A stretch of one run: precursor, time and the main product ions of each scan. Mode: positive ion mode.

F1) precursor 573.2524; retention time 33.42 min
120.0747: 41 | 137.0739: 21 | 143.0784: 21 | 189.8801: 16 | 271.1262: 26 | 297.1310: 23 | 340.2187: 19 | 343.1374: 494 | 344.0699: 17 | 344.1398: 47 | 362.7680: 16 | 368.2158: 15 | 415.7808: 23 | 454.1842: 19 | 485.1972: 37 | 501.2244: 200 | 502.2350: 32 | 573.2510: 999

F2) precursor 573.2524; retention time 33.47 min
115.0984: 21 | 124.0841: 38 | 211.1523: 29 | 253.0913: 17 | 271.1183: 82 | 325.1225: 52 | 343.1351: 553 | 344.1422: 45 | 345.1448: 47 | 423.2712: 25 | 429.1976: 22 | 463.2124: 21 | 485.2002: 23 | 501.2255: 152 | 573.2506: 999

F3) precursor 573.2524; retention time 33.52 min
130.0638: 10 | 160.1204: 10 | 223.1609: 11 | 271.1142: 59 | 325.1277: 13 | 335.1358: 11 | 343.1367: 304 | 344.1412: 36 | 501.2301: 117 | 502.2330: 47 | 573.2509: 999

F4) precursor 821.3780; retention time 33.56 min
101.0695: 7 | 102.0549: 9 | 110.0695: 10 | 120.0810: 30 | 127.0460: 8 | 129.1039: 27 | 130.0701: 8 | 136.0750: 15 | 143.1150: 12 | 175.1070: 7 | 183.1492: 7 | 197.1170: 9 | 199.1106: 8 | 201.1250: 8 | 205.0991: 9 | 217.1358: 9 | 243.1026: 8 | 244.0874: 14 | 271.1149: 11 | 277.1533: 7 | 314.1679: 7 | 343.1392: 26 | 514.3010: 7 | 519.2409: 8 | 591.2629: 30 | 749.3574: 20 | 807.8912: 12 | 821.3787: 999

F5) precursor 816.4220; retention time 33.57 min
100.0474: 999 | 102.0529: 147 | 110.0716: 148 | 112.0862: 157 | 120.0802: 393 | 129.1024: 708 | 135.1178: 162 | 136.0751: 425 | 139.0528: 102 | 143.0726: 285 | 156.0866: 89 | 157.0591: 88 | 159.0905: 136 | 169.0921: 181 | 169.1246: 114 | 202.0499: 96 | 213.0783: 138 | 235.1133: 93 | 265.1355: 82 | 280.1767: 101 | 335.1682: 130 | 391.1776: 98 | 410.7660: 84 | 512.2786: 136 | 554.3480: 107 | 630.8401: 111 | 710.4282: 173 | 736.9725: 131

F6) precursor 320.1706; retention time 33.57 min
100.0459: 999 | 105.0710: 262 | 120.0858: 234 | 123.0919: 93 | 125.0652: 162 | 125.0936: 70 | 129.0692: 228 | 129.0911: 111 | 130.0820: 69 | 131.0824: 999 | 133.1060: 128 | 136.9877: 230 | 139.9379: 272 | 143.0871: 82 | 159.0860: 127 | 164.0972: 146 | 172.0658: 187 | 185.1350: 212 | 189.0069: 58 | 221.8408: 52 | 226.9191: 70 | 227.0692: 216 | 227.1145: 117 | 255.0032: 52 | 292.1356: 53 | 294.7735: 52 | 298.6785: 60 | 312.2545: 53

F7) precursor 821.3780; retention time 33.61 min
102.0548: 14 | 110.0675: 18 | 120.0804: 20 | 129.0982: 20 | 130.0495: 7 | 137.0756: 6 | 140.0462: 6 | 143.0741: 7 | 147.1083: 6 | 159.0890: 10 | 169.0981: 7 | 195.0751: 6 | 197.0856: 6 | 201.0619: 8 | 213.1031: 6 | 240.1339: 8 | 261.1504: 7 | 343.1345: 16 | 364.0685: 6 | 452.2860: 7 | 459.2030: 6 | 501.2314: 13 | 591.2668: 24 | 733.2634: 7 | 749.3491: 20 | 750.3607: 9 | 762.7274: 6 | 821.3769: 999

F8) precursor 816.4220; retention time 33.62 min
100.0479: 999 | 101.0641: 180 | 110.0717: 246 | 111.0474: 155 | 129.1009: 514 | 133.0963: 214 | 136.0713: 189 | 143.0735: 360 | 144.0776: 277 | 158.0861: 137 | 159.0944: 188 | 161.0878: 139 | 171.1115: 144 | 181.1019: 116 | 195.1114: 127 | 199.1834: 164 | 200.1026: 148 | 201.1176: 126 | 226.1277: 124 | 231.1263: 148 | 233.1566: 130 | 317.1306: 128 | 360.0966: 162 | 369.6868: 151 | 548.2513: 113 | 758.3650: 130 | 785.7439: 205 | 807.7676: 227

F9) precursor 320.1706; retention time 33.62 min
100.0498: 324 | 101.0472: 331 | 105.0670: 200 | 107.0912: 294 | 109.0859: 999 | 117.0673: 515 | 118.0710: 304 | 119.0874: 318 | 120.0777: 878 | 121.0275: 534 | 121.0937: 325 | 122.1025: 483 | 128.0669: 882 | 131.0876: 181 | 131.9684: 487 | 133.0601: 218 | 134.1076: 264 | 135.0744: 275 | 145.1072: 152 | 156.0816: 141 | 158.1087: 332 | 179.0856: 480 | 183.0128: 239 | 187.1417: 428 | 192.1627: 190 | 199.1127: 331 | 241.1121: 342 | 247.1458: 452

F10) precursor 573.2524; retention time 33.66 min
253.0829: 64 | 271.0890: 189 | 325.0961: 67 | 343.1027: 999 | 344.1060: 235 | 345.1085: 37 | 413.1374: 38 | 485.1517: 87 | 486.1555: 38 | 501.1833: 581 | 502.1844: 164

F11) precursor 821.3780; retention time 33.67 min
102.0483: 311 | 111.0694: 300 | 120.0697: 354 | 123.0277: 479 | 129.0883: 648 | 130.0478: 224 | 157.0841: 206 | 185.0804: 293 | 185.1043: 213 | 186.0724: 351 | 259.0153: 208 | 262.0737: 267 | 283.1088: 355 | 343.1025: 999 | 427.2149: 211 | 470.0747: 208 | 501.1859: 433 | 591.2098: 948 | 592.2101: 279 | 733.2563: 308 | 749.2800: 915 | 750.2971: 294

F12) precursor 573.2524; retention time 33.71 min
271.1157: 40 | 325.1243: 19 | 343.1359: 306 | 344.1408: 59 | 345.1367: 12 | 413.1736: 12 | 457.2095: 10 | 485.1966: 14 | 501.2296: 117 | 502.2322: 34 | 573.2520: 999

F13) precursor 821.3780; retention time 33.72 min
125.0738: 5 | 129.1008: 9 | 158.1032: 6 | 218.0983: 9 | 289.1103: 9 | 343.1370: 25 | 344.1308: 11 | 357.1917: 8 | 423.2082: 5 | 501.1480: 7 | 501.2294: 16 | 591.2558: 18 | 722.4388: 6 | 733.3315: 5 | 734.3212: 6 | 749.3567: 20 | 750.3607: 6 | 821.3765: 999

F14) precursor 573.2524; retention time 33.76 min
253.1028: 14 | 271.1157: 35 | 325.1239: 21 | 343.1360: 283 | 344.1385: 53 | 485.1981: 23 | 486.1995: 10 | 501.2303: 125 | 502.2317: 37 | 573.2517: 999

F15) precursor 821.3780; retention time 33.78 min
116.0698: 7 | 129.1016: 8 | 181.0734: 6 | 343.1344: 20 | 344.1653: 5 | 501.2341: 10 | 519.2361: 11 | 591.2603: 25 | 592.2621: 10 | 749.3553: 21 | 750.3531: 8 | 821.3766: 999

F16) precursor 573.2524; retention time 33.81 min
253.1002: 13 | 271.1154: 71 | 272.1199: 13 | 325.1227: 18 | 343.1354: 317 | 344.1383: 61 | 345.1434: 16 | 485.2014: 17 | 501.2282: 133 | 502.2338: 36 | 503.2387: 11 | 573.2518: 999

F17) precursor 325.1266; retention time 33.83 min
103.0491: 337 | 105.0361: 300 | 105.0653: 364 | 106.0708: 175 | 107.0809: 323 | 111.0443: 686 | 115.0540: 204 | 117.0705: 729 | 118.0613: 617 | 121.0648: 344 | 128.0596: 195 | 129.0723: 999 | 131.0815: 498 | 133.1007: 320 | 141.0690: 225 | 142.0807: 320 | 143.0884: 368 | 145.1050: 473 | 153.0694: 278 | 154.0683: 177 | 155.0782: 363 | 178.0777: 208 | 181.1741: 653 | 191.0792: 237 | 205.1311: 197 | 207.1117: 343 | 255.1612: 231 | 277.7834: 465

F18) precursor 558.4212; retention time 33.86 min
100.0447: 105 | 101.0930: 93 | 113.0559: 101 | 115.0734: 170 | 117.0910: 999 | 117.1493: 135 | 118.0932: 117 | 120.0762: 109 | 143.1644: 181 | 173.0974: 112 | 175.1299: 96 | 181.0867: 176 | 183.0700: 177 | 209.0954: 119 | 211.0870: 107 | 217.1540: 96 | 226.0738: 116 | 249.1554: 118 | 253.1912: 94 | 255.1147: 107 | 269.1483: 113 | 277.1624: 114 | 295.1476: 103 | 306.2374: 118 | 379.1453: 137 | 445.2684: 128 | 458.3494: 130 | 543.2228: 92

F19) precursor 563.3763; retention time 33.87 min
184.0875: 6 | 331.2044: 11 | 563.3762: 999

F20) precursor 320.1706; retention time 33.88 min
100.0465: 999 | 101.0458: 183 | 105.0686: 526 | 106.0713: 196 | 107.0882: 128 | 109.0595: 123 | 117.0707: 117 | 118.0721: 312 | 119.0861: 172 | 125.0536: 174 | 128.0658: 239 | 129.0664: 278 | 130.0701: 159 | 131.0807: 300 | 133.0981: 107 | 143.0845: 172 | 144.0890: 93 | 145.1001: 262 | 147.0794: 128 | 148.1120: 85 | 150.0980: 104 | 154.0689: 117 | 155.0834: 156 | 155.1168: 89 | 156.0872: 135 | 157.0972: 224 | 167.1015: 125 | 171.1171: 116

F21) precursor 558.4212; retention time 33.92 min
101.0919: 146 | 115.0753: 224 | 117.0887: 999 | 118.0951: 103 | 137.1307: 75 | 153.0865: 95 | 157.1168: 73 | 173.0946: 162 | 185.1144: 72 | 215.1522: 179 | 217.0485: 118 | 218.1500: 90 | 221.1323: 99 | 226.0950: 71 | 234.0921: 82 | 247.1366: 104 | 260.2077: 98 | 271.1190: 79 | 277.1695: 72 | 279.1370: 88 | 287.1184: 89 | 288.1326: 76 | 312.1825: 214 | 321.2228: 101 | 381.2319: 86 | 451.1390: 93 | 485.1998: 80 | 507.1253: 98

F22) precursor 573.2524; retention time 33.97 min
253.1038: 15 | 271.1140: 30 | 325.1254: 14 | 343.1350: 296 | 344.1395: 46 | 345.1394: 14 | 485.1966: 21 | 501.2312: 148 | 502.2330: 29 | 573.2505: 999

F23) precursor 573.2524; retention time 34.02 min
253.1041: 17 | 271.1147: 61 | 325.1249: 25 | 343.1363: 307 | 344.1392: 62 | 485.1958: 18 | 501.2305: 157 | 502.2331: 48 | 573.2501: 999

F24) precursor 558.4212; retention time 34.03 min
101.0935: 138 | 105.0341: 174 | 105.0677: 294 | 107.0782: 201 | 110.0591: 152 | 111.0884: 138 | 113.0622: 189 | 115.0737: 515 | 117.0607: 155 | 117.0919: 999 | 118.0936: 149 | 121.0609: 182 | 121.0941: 214 | 135.1043: 132 | 138.0652: 156 | 143.0824: 157 | 167.0634: 391 | 175.0994: 189 | 180.0877: 203 | 225.1203: 214 | 234.1578: 153 | 293.1804: 137 | 311.1924: 162 | 312.1071: 149 | 325.1197: 132 | 377.0625: 153 | 541.2567: 191 | 543.2170: 148

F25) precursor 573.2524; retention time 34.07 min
253.1034: 18 | 271.1146: 37 | 325.1227: 36 | 326.1247: 14 | 343.1353: 313 | 344.1416: 53 | 485.1916: 26 | 501.2282: 133 | 502.2289: 42 | 503.2325: 14 | 573.2504: 999

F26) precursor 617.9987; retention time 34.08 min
102.0519: 33 | 113.0637: 38 | 117.0741: 86 | 121.1028: 74 | 125.0630: 36 | 125.0977: 81 | 131.0470: 52 | 142.0663: 34 | 153.0652: 64 | 159.0399: 136 | 171.0382: 36 | 171.0993: 82 | 183.0770: 40 | 201.0907: 398 | 201.1542: 37 | 202.0924: 97 | 213.1244: 35 | 219.1143: 36 | 227.1288: 90 | 284.2003: 32 | 290.0904: 37 | 293.1450: 33 | 325.1273: 39 | 372.8203: 999 | 373.8203: 71 | 379.2071: 45 | 494.2730: 33 | 546.9168: 91

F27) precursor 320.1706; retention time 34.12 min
100.0471: 999 | 105.0737: 349 | 107.0245: 193 | 107.0849: 318 | 108.0843: 350 | 115.0583: 419 | 117.0730: 293 | 118.0688: 250 | 119.0820: 250 | 120.0881: 248 | 125.0639: 267 | 129.0682: 245 | 131.0836: 398 | 133.1003: 526 | 141.0641: 273 | 142.0275: 256 | 144.0821: 208 | 145.1057: 239 | 148.1147: 307 | 151.0716: 173 | 153.0658: 257 | 161.0612: 209 | 192.0983: 289 | 203.0791: 177 | 216.0979: 279 | 221.0903: 235 | 239.1227: 162 | 274.2557: 337

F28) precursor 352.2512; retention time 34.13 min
100.0778: 88 | 102.0905: 248 | 105.0712: 99 | 107.0826: 129 | 108.0856: 118 | 109.0690: 139 | 110.1110: 114 | 119.0177: 164 | 119.0866: 112 | 120.0779: 117 | 121.0950: 240 | 122.0953: 88 | 122.9846: 74 | 123.0799: 329 | 131.0800: 73 | 139.0054: 77 | 139.0757: 88 | 152.0349: 175 | 155.0500: 184 | 155.0791: 86 | 158.9737: 153 | 163.0794: 150 | 166.0518: 999 | 173.0593: 86 | 184.0614: 746 | 186.0540: 166 | 186.2076: 365 | 209.0543: 84

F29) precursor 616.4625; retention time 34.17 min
107.0868: 72 | 111.0425: 83 | 115.0749: 303 | 116.9994: 80 | 117.0896: 999 | 118.0949: 161 | 121.0631: 48 | 123.0348: 51 | 125.0920: 88 | 133.0921: 54 | 159.0483: 84 | 175.1334: 128 | 186.0951: 53 | 201.0867: 194 | 223.1499: 62 | 234.0580: 55 | 248.0829: 54 | 253.1171: 57 | 255.1812: 49 | 275.1155: 51 | 321.0807: 52 | 331.2710: 51 | 337.1395: 60 | 352.1456: 73 | 358.8415: 41 | 372.8217: 387 | 446.2281: 53 | 477.2139: 50

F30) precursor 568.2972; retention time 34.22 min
100.0475: 999 | 101.0571: 55 | 121.1046: 54 | 133.0796: 31 | 143.0681: 63 | 189.1233: 49 | 255.1099: 33 | 257.1494: 31 | 325.1252: 199

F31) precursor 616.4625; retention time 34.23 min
101.0953: 152 | 102.0649: 80 | 113.0196: 56 | 115.0748: 309 | 117.0907: 999 | 117.1405: 44 | 118.0932: 127 | 121.0973: 65 | 124.0821: 51 | 130.0810: 63 | 140.0793: 45 | 147.1216: 52 | 153.0941: 140 | 171.0984: 50 | 175.1332: 147 | 197.0706: 51 | 201.0931: 88 | 205.1231: 59 | 211.1483: 70 | 233.1490: 49 | 247.1035: 51 | 249.0900: 47 | 261.1911: 48 | 269.1363: 42 | 271.1107: 58 | 372.8201: 191 | 403.1827: 74 | 557.1534: 49

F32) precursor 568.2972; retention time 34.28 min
100.0483: 999 | 101.0494: 97 | 105.0688: 106 | 107.0827: 44 | 109.1012: 81 | 121.0607: 101 | 127.0769: 45 | 129.0667: 44 | 135.1096: 43 | 137.0648: 63 | 161.1308: 44 | 181.0832: 38 | 183.1171: 92 | 185.1316: 42 | 192.0696: 42 | 213.1339: 48 | 222.1099: 49 | 250.1651: 42 | 263.1318: 51 | 265.1408: 46 | 273.0793: 38 | 325.1247: 255 | 326.1221: 81 | 339.1337: 62 | 383.1020: 77 | 443.1801: 62 | 511.4110: 41 | 552.3662: 48

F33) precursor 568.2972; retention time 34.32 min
100.0475: 999 | 101.0507: 147 | 105.0688: 74 | 115.0791: 59 | 118.0590: 33 | 119.0862: 45 | 121.0585: 39 | 123.1172: 38 | 143.0779: 35 | 167.0647: 47 | 183.0780: 32 | 211.1444: 47 | 279.1442: 42 | 282.1685: 30 | 303.0614: 43 | 307.1367: 37 | 325.1252: 161 | 326.1259: 71 | 333.1021: 33 | 347.1837: 36 | 455.2481: 30

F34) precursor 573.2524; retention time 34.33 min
105.0704: 11 | 107.0828: 12 | 109.1049: 16 | 111.0403: 13 | 111.0726: 16 | 113.0611: 23 | 121.0624: 12 | 124.0519: 11 | 126.0208: 15 | 133.0880: 16 | 173.0853: 17 | 187.1446: 11 | 191.1003: 11 | 253.1118: 26 | 263.1094: 18 | 271.1165: 30 | 291.0964: 22 | 325.1233: 26 | 343.1370: 339 | 344.1419: 99 | 345.1414: 12 | 379.1815: 11 | 485.1975: 13 | 501.2339: 152 | 502.2265: 45 | 535.3198: 12 | 573.2503: 999

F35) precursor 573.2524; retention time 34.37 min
100.0480: 25 | 101.0586: 25 | 107.0836: 11 | 109.0985: 23 | 115.0762: 16 | 121.0980: 15 | 123.0451: 9 | 142.0572: 13 | 143.0827: 12 | 173.1331: 10 | 209.1271: 9 | 226.1217: 10 | 239.1711: 13 | 247.1089: 11 | 253.1023: 22 | 258.0610: 11 | 263.1011: 12 | 265.1610: 18 | 271.1100: 49 | 325.1220: 39 | 343.1343: 279 | 344.1405: 68 | 345.1352: 13 | 429.1974: 11 | 485.1915: 11 | 501.2295: 166 | 502.2247: 61 | 573.2514: 999

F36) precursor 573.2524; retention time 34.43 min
107.0831: 19 | 109.0976: 10 | 119.0840: 11 | 121.1030: 20 | 123.0785: 11 | 125.0952: 15 | 159.1130: 18 | 163.0668: 13 | 177.1058: 16 | 197.1216: 10 | 221.1362: 11 | 222.0912: 12 | 271.1157: 20 | 291.1062: 33 | 325.1255: 22 | 335.1780: 9 | 343.1367: 285 | 344.1400: 55 | 345.1431: 15 | 413.1778: 10 | 485.1968: 20 | 501.2289: 122 | 502.2274: 33 | 503.2401: 11 | 503.3101: 29 | 504.3271: 18 | 534.1916: 9 | 573.2526: 999

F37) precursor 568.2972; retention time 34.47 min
100.0472: 999 | 101.0482: 108 | 105.0717: 107 | 111.0877: 45 | 113.0930: 36 | 115.0737: 82 | 120.0865: 48 | 121.0660: 150 | 122.0682: 47 | 127.0729: 31 | 133.0926: 47 | 159.1198: 42 | 160.0880: 31 | 161.0702: 37 | 242.1125: 31 | 253.1895: 32 | 325.1181: 63

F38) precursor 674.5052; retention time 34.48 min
101.0956: 77 | 113.0595: 34 | 115.0745: 173 | 117.0914: 999 | 118.0919: 64 | 119.0908: 40 | 133.0853: 59 | 157.1248: 33 | 175.1327: 59 | 184.0723: 42 | 325.1249: 90 | 359.2136: 43 | 361.2205: 43

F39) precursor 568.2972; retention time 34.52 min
100.0482: 999 | 101.0572: 70 | 105.0693: 105 | 109.1020: 82 | 113.0973: 40 | 115.0732: 48 | 117.0940: 37 | 120.0791: 41 | 121.0660: 94 | 121.1008: 80 | 123.0836: 45 | 123.1137: 60 | 133.0859: 123 | 135.1113: 42 | 143.0677: 37 | 149.1001: 43 | 184.0691: 61 | 187.1014: 59 | 195.1125: 39 | 197.1380: 40 | 213.1476: 47 | 231.1708: 38 | 303.1681: 46 | 325.1257: 152 | 326.1273: 48 | 330.1493: 37 | 469.2975: 39 | 506.2559: 42

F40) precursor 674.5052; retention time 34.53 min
101.0944: 101 | 102.0674: 43 | 105.0313: 39 | 105.0653: 49 | 115.0751: 253 | 117.0916: 999 | 118.0993: 58 | 133.0856: 73 | 175.1272: 69 | 214.2549: 32 | 231.1165: 41 | 233.1677: 33 | 361.2228: 33

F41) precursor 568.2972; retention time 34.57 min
100.0477: 999 | 101.0561: 155 | 103.0517: 61 | 105.0707: 83 | 111.1173: 50 | 113.0694: 61 | 115.0743: 43 | 121.0625: 106 | 121.0907: 45 | 123.0779: 43 | 123.1124: 44 | 127.0742: 46 | 133.0895: 58 | 137.0915: 46 | 143.0271: 39 | 155.0911: 56 | 163.1057: 42 | 187.0757: 39 | 199.1057: 53 | 212.0752: 47 | 223.1163: 65 | 237.1611: 44 | 265.1583: 63 | 271.1211: 46 | 285.1322: 41 | 292.1703: 47 | 325.1261: 113 | 470.2894: 41

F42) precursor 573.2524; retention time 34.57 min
101.0584: 11 | 115.0728: 13 | 119.0810: 10 | 123.1172: 15 | 129.0648: 14 | 155.0660: 12 | 179.0691: 12 | 213.0868: 10 | 231.0981: 11 | 253.1070: 35 | 263.1136: 12 | 265.1572: 11 | 267.1465: 10 | 271.1136: 43 | 289.1189: 11 | 302.2030: 15 | 310.1606: 12 | 325.1216: 30 | 343.1360: 332 | 344.1373: 85 | 345.1516: 11 | 371.1638: 10 | 485.2037: 25 | 501.2311: 146 | 502.2391: 44 | 503.2333: 11 | 573.2516: 999

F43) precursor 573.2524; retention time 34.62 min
105.0685: 14 | 109.0976: 11 | 119.0852: 13 | 123.0802: 13 | 143.0693: 20 | 177.1569: 11 | 253.0977: 14 | 262.2567: 13 | 271.1176: 46 | 272.1071: 12 | 289.1396: 16 | 325.1269: 26 | 343.1349: 351 | 344.1386: 77 | 377.1753: 11 | 429.2124: 24 | 485.2004: 28 | 501.2283: 161 | 502.2316: 30 | 503.2295: 18 | 503.3076: 12 | 573.2513: 999

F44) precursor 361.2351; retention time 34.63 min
105.0701: 999 | 107.0469: 463 | 107.0848: 447 | 109.1023: 256 | 110.0299: 198 | 117.0730: 524 | 119.0855: 369 | 120.0985: 220 | 121.0343: 139 | 121.0969: 148 | 128.0578: 286 | 129.0705: 399 | 131.0822: 315 | 133.1026: 192 | 143.0830: 323 | 145.1014: 559 | 149.0211: 182 | 149.0817: 141 | 155.0801: 201 | 159.1112: 230 | 167.0752: 173 | 182.0716: 148 | 187.0683: 143 | 187.0995: 168 | 195.0693: 172 | 195.1143: 136 | 219.0426: 166 | 314.1098: 157

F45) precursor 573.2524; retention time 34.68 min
113.0613: 11 | 113.0931: 11 | 123.1162: 14 | 133.0927: 14 | 167.0861: 13 | 169.0946: 12 | 253.1092: 11 | 271.1149: 21 | 284.2353: 12 | 291.1068: 12 | 325.1197: 17 | 331.1747: 14 | 343.1366: 333 | 344.1370: 37 | 485.1933: 26 | 501.2325: 138 | 502.2356: 57 | 573.2523: 999

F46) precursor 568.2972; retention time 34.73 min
100.0464: 999 | 101.0541: 140 | 103.0348: 41 | 105.0688: 59 | 115.0719: 30 | 123.0738: 69 | 133.0850: 38 | 147.0701: 33 | 151.0289: 38 | 161.0887: 44 | 163.1456: 40 | 185.0851: 35 | 185.1281: 34 | 191.1032: 32 | 199.1465: 32 | 207.1034: 33 | 213.1543: 35 | 221.1349: 41 | 235.0984: 34 | 235.1399: 32 | 236.1336: 40 | 249.1556: 35 | 267.1801: 43 | 325.1212: 74 | 328.1370: 41

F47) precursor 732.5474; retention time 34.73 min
100.0856: 41 | 101.0938: 33 | 115.0760: 146 | 117.0911: 999 | 118.0920: 97 | 124.9981: 58 | 175.1318: 146 | 176.1265: 34 | 184.0728: 820 | 185.0766: 137 | 233.1725: 32 | 325.1222: 63

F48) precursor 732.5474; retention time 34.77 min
101.0608: 42 | 101.0935: 31 | 102.0972: 37 | 113.0586: 55 | 115.0748: 205 | 117.0918: 998 | 118.0923: 83 | 124.9975: 56 | 133.0831: 53 | 175.1285: 170 | 184.0725: 999 | 185.0766: 65 | 199.0935: 30 | 233.1729: 51 | 325.1306: 35

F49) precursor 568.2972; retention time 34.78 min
100.0475: 999 | 101.0593: 226 | 105.0720: 77 | 107.0861: 64 | 109.1002: 51 | 113.0642: 39 | 120.9849: 54 | 124.0821: 36 | 124.1153: 35 | 131.0823: 78 | 139.0767: 37 | 149.1015: 44 | 153.0917: 68 | 167.1268: 42 | 173.1255: 36 | 177.1246: 75 | 179.1002: 62 | 182.0517: 36 | 187.1094: 36 | 190.1048: 38 | 191.0630: 42 | 195.0927: 39 | 215.1008: 41 | 253.0971: 40 | 255.1735: 43 | 266.1689: 38 | 325.1299: 147 | 398.1760: 45

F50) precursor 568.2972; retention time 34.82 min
100.0477: 999 | 101.0564: 84 | 102.0654: 39 | 109.1000: 66 | 117.0482: 31 | 121.0957: 39 | 133.0878: 45 | 136.0469: 34 | 142.0744: 37 | 143.0664: 55 | 147.1117: 30 | 184.0754: 39 | 215.1212: 50 | 235.0914: 41 | 259.1091: 50 | 279.2151: 35 | 299.1505: 30 | 321.1346: 31 | 325.1239: 45

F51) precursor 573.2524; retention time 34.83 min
123.1068: 12 | 133.0847: 11 | 139.0703: 13 | 173.1264: 11 | 253.1056: 13 | 265.1490: 11 | 271.1140: 43 | 325.1270: 23 | 343.1354: 356 | 344.1394: 56 | 345.1441: 14 | 393.2494: 12 | 485.2028: 19 | 501.2290: 154 | 502.2299: 40 | 503.2284: 18 | 573.2521: 999

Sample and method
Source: Homo sapiens
Instrument: 6530 QTOF
This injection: time: 4 hours; material: liver microsomes
Study: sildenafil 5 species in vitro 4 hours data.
